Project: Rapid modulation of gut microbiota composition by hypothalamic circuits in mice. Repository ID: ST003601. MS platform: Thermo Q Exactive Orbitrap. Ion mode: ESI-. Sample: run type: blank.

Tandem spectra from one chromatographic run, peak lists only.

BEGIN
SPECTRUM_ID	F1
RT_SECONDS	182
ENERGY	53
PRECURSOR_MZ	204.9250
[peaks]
61.988 | 100; 113.216 | 12; 89.183 | 11; 59.878 | 10; 68.206 | 9; 85.059 | 9; 75.451 | 9; 130.274 | 9;
67.144 | 9; 66.734 | 9; 64.622 | 9; 64.476 | 9
END

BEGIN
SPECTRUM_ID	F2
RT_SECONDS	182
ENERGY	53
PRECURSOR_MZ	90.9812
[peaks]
79.578 | 100; 60.172 | 97; 78.746 | 92; 56.929 | 86; 74.207 | 84; 54.924 | 82
END

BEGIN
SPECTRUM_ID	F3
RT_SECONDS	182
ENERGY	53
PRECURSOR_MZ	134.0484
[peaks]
134.049 | 100; 91.992 | 45; 80.965 | 43; 90.010 | 38; 70.877 | 34
END

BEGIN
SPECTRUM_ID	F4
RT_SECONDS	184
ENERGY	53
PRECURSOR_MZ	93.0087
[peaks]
93.011 | 100; 65.015 | 70; 64.007 | 50
END

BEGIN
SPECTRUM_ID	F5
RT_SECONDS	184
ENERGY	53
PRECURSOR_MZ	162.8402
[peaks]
61.988 | 100; 162.840 | 14; 91.991 | 6; 67.785 | 4; 62.437 | 3; 50.083 | 3
END

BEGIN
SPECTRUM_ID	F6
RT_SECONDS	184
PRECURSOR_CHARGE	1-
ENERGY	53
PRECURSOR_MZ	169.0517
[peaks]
83.014 | 100; 85.030 | 82; 169.053 | 68; 119.092 | 51; 79.958 | 51
END

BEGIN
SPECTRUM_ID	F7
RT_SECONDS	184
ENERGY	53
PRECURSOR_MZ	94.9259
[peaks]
94.926 | 100; 83.663 | 44; 68.139 | 44; 68.012 | 42; 58.420 | 36
END

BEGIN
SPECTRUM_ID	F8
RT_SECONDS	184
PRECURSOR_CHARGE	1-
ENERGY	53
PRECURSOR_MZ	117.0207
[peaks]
99.927 | 100; 73.030 | 56; 117.021 | 16; 91.993 | 15; 91.988 | 8
END

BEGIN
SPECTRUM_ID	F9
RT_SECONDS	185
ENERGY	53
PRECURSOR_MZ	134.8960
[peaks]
134.896 | 100; 92.026 | 96; 99.927 | 93; 65.015 | 74; 91.993 | 42
END

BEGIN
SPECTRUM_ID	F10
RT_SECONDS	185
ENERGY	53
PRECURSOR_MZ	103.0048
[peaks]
61.988 | 100; 59.014 | 87; 54.958 | 33; 52.942 | 31
END

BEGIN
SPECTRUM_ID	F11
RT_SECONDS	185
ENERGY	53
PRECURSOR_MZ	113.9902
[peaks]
69.999 | 100; 68.996 | 42; 91.990 | 36; 60.029 | 31; 60.003 | 29
END

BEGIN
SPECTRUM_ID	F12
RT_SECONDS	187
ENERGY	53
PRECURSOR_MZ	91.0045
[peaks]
77.177 | 100; 89.472 | 98; 66.888 | 92
END

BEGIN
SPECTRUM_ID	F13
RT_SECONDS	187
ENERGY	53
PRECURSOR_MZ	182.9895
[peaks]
68.996 | 100; 112.987 | 26
END

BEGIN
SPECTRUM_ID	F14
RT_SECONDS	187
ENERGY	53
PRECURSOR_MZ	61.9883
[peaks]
61.988 | 100
END

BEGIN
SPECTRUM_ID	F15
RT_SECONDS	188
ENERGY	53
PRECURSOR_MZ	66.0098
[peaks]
66.010 | 100; 55.558 | 1; 64.259 | 1; 63.712 | 1; 54.511 | 1; 61.864 | 1; 57.404 | 1; 50.769 | 1;
53.998 | 1
END

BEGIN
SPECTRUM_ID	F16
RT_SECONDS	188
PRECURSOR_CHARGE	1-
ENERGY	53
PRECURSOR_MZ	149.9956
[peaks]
83.735 | 100; 69.253 | 88
END

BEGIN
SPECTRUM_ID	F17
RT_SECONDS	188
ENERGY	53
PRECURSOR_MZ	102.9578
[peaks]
61.988 | 100; 59.014 | 79; 73.863 | 39; 52.922 | 33; 62.840 | 33; 57.390 | 32; 53.087 | 30
END

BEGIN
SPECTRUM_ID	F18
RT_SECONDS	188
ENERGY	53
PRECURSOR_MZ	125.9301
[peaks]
125.931 | 100; 91.993 | 56; 115.498 | 53; 83.216 | 51; 80.197 | 49; 57.413 | 47; 103.527 | 46; 108.934 | 45;
59.447 | 44
END

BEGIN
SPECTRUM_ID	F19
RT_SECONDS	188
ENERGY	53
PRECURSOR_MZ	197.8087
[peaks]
61.989 | 100; 162.841 | 62; 157.798 | 36; 163.213 | 35; 79.062 | 33; 82.971 | 29; 55.980 | 29
END

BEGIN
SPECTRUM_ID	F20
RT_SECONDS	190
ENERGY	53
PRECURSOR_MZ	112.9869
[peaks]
68.996 | 100; 112.987 | 3
END

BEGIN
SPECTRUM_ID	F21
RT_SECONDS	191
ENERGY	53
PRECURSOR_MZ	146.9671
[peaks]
61.988 | 100
END

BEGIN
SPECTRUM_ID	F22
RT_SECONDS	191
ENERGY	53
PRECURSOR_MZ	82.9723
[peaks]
78.224 | 100; 62.416 | 98; 72.870 | 94
END

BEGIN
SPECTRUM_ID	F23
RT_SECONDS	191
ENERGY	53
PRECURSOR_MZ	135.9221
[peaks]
61.988 | 100; 91.989 | 19; 54.946 | 6; 63.900 | 5
END

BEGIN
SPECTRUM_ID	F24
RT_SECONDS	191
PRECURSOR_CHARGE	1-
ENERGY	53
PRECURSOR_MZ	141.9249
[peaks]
99.927 | 100; 109.935 | 40; 61.988 | 24; 91.993 | 22; 68.995 | 19
END

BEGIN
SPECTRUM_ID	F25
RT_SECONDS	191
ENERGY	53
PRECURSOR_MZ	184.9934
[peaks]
68.996 | 100; 91.993 | 46; 145.408 | 20; 98.725 | 20; 76.427 | 19; 60.298 | 18; 53.636 | 16; 58.323 | 15
END

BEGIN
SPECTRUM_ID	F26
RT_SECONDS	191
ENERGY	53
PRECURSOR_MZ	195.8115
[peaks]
160.843 | 100; 91.989 | 52; 91.994 | 34; 160.199 | 34
END

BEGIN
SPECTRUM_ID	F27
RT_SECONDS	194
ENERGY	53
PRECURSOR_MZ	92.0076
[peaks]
79.947 | 100
END

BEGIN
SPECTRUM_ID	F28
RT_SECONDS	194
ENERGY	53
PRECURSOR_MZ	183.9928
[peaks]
68.996 | 100; 69.999 | 43; 113.990 | 22; 112.987 | 8
END

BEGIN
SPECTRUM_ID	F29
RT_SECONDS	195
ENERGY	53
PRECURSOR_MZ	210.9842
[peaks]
91.991 | 100; 68.996 | 71; 208.977 | 67; 104.509 | 60; 109.174 | 60; 56.822 | 57; 90.161 | 56; 63.527 | 55;
67.518 | 52
END

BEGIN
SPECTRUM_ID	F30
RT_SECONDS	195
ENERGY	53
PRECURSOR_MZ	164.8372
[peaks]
61.988 | 100; 164.839 | 49; 91.992 | 30; 65.999 | 25
END

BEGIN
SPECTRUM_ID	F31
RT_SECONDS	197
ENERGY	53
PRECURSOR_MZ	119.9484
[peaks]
61.988 | 100
END

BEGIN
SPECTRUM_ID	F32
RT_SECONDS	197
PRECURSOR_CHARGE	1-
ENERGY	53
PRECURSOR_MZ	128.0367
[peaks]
128.037 | 100; 91.990 | 18; 73.096 | 10; 106.143 | 10; 60.901 | 10; 63.964 | 10; 67.099 | 9
END

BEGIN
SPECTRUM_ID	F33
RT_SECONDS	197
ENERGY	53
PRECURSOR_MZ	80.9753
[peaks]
74.013 | 100; 53.622 | 95; 60.235 | 90
END

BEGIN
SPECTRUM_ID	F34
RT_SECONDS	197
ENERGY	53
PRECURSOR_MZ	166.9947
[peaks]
68.996 | 100; 91.991 | 35; 121.886 | 29; 79.945 | 25
END

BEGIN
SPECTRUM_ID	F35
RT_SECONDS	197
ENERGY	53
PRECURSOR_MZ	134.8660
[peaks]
134.867 | 100; 92.026 | 36; 99.927 | 20; 65.015 | 18
END

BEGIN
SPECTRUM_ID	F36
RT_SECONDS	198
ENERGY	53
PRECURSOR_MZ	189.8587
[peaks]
61.988 | 100; 91.993 | 29; 143.867 | 28; 161.877 | 20; 60.989 | 16
END

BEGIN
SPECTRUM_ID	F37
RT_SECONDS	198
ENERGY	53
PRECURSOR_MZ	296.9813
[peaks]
68.996 | 100; 91.989 | 44; 79.958 | 26; 183.013 | 25; 238.972 | 24; 269.318 | 24; 119.052 | 21; 167.033 | 20;
56.043 | 18
END

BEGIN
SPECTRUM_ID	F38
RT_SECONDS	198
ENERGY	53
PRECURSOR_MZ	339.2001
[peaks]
183.013 | 100; 119.052 | 56; 79.958 | 54; 339.202 | 34; 91.993 | 28; 278.927 | 22; 205.945 | 22; 222.021 | 22;
108.990 | 20; 137.943 | 18; 63.957 | 16
END

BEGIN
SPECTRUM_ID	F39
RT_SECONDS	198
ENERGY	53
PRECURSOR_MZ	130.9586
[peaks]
91.993 | 100; 86.511 | 64; 70.637 | 62; 74.295 | 58; 62.501 | 56; 52.614 | 53
END

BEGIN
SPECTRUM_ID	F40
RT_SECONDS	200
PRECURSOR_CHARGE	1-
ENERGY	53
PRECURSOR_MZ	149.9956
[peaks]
149.996 | 100; 106.006 | 56; 91.992 | 21; 59.085 | 17; 55.027 | 17; 56.971 | 14
END
